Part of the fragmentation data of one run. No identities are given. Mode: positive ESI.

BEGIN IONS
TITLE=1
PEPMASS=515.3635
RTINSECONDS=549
515.3560 100
513.1939 10
270.2962 7
291.8318 6
256.1848 6
256.2627 6
503.1067 6
268.8016 5
118.0793 5
250.0629 5
399.2618 5
180.8857 5
512.4692 5
112.0509 4
139.9191 4
512.5083 4
141.0546 4
190.8990 4
END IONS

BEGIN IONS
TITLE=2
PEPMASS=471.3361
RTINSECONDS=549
177.1145 100
469.1478 100
282.2237 97
119.0872 80
152.9662 77
362.1259 74
194.1961 71
194.1529 63
310.9759 63
468.2991 63
414.3936 60
447.7383 60
449.2330 60
115.0858 57
381.8123 57
468.4213 54
249.0333 51
END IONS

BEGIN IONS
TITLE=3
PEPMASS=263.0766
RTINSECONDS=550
235.0866 100
205.0746 40
218.0850 23
95.0846 21
153.0740 21
234.0764 17
206.0851 15
132.0451 13
261.1209 13
END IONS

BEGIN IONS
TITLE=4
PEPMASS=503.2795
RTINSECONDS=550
503.2826 100
501.3541 13
458.2863 12
162.9138 8
407.2073 6
177.9925 6
155.0239 5
486.3631 5
140.9595 4
284.8131 4
480.6862 4
326.9339 4
END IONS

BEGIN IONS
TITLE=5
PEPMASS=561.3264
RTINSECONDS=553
310.3112 100
282.2797 92
561.3221 30
559.3827 29
281.2932 16
309.3286 12
299.3124 9
327.3371 8
559.5190 6
311.3142 6
283.2790 4
END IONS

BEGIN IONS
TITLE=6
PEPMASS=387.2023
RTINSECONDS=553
387.1969 100
385.2492 37
339.3520 26
341.1904 13
168.0824 10
358.3630 7
123.0402 6
283.1258 6
385.3394 6
343.1920 5
149.9841 5
END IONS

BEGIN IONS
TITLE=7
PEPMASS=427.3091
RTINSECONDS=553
427.3050 100
425.3169 12
86.0965 11
362.8835 7
164.9139 7
367.1370 7
425.2148 7
381.1031 7
388.2386 7
258.0251 6
336.3737 6
229.1415 5
425.7076 5
397.3605 5
END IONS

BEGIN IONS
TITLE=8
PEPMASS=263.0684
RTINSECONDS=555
219.0914 100
235.0889 82
205.0754 78
218.0861 76
206.0826 53
208.0756 53
261.1349 53
179.0702 51
180.0790 49
217.0779 49
234.0806 49
END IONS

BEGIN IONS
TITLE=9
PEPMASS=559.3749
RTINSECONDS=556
559.3820 100
556.3660 10
557.3941 10
457.2736 7
175.1389 7
241.1041 6
399.2497 6
512.3240 5
155.1444 5
195.1189 5
347.8951 5
515.3235 5
310.3069 5
288.8297 5
471.4155 5
203.1293 4
227.9753 4
110.0574 4
END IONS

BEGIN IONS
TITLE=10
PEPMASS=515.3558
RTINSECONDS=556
515.3536 100
283.2687 12
512.5043 11
513.5051 10
131.0841 7
299.0528 7
120.0516 7
137.0571 7
199.8800 7
445.1366 7
471.3666 6
399.2177 6
146.1268 6
384.9900 6
198.0252 5
181.8714 5
258.2725 5
463.2202 5
END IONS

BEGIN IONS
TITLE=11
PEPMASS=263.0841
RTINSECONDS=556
263.0810 100
235.0842 8
261.1327 8
219.0887 8
207.0889 5
206.0901 4
203.1785 4
177.0923 4
178.8676 4
214.1012 4
95.0490 3
158.0471 3
261.2154 3
236.0838 3
194.0264 3
233.9041 3
234.0813 3
246.9112 3
END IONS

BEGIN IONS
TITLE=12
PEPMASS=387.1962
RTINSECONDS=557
387.2010 100
385.2503 31
341.1938 13
385.2861 13
339.3535 9
142.0276 7
147.0724 7
278.8547 6
109.0631 6
124.0888 6
383.2294 6
76.9987 5
219.1033 5
383.4633 5
338.3387 5
369.0022 5
385.0967 5
228.0415 5
END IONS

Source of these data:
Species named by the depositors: Homo sapiens
Instrument: maXis
Study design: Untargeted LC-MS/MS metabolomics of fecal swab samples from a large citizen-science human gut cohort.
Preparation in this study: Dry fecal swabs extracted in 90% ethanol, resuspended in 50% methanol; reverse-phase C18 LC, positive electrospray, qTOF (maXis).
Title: AmericanGut3K dataset
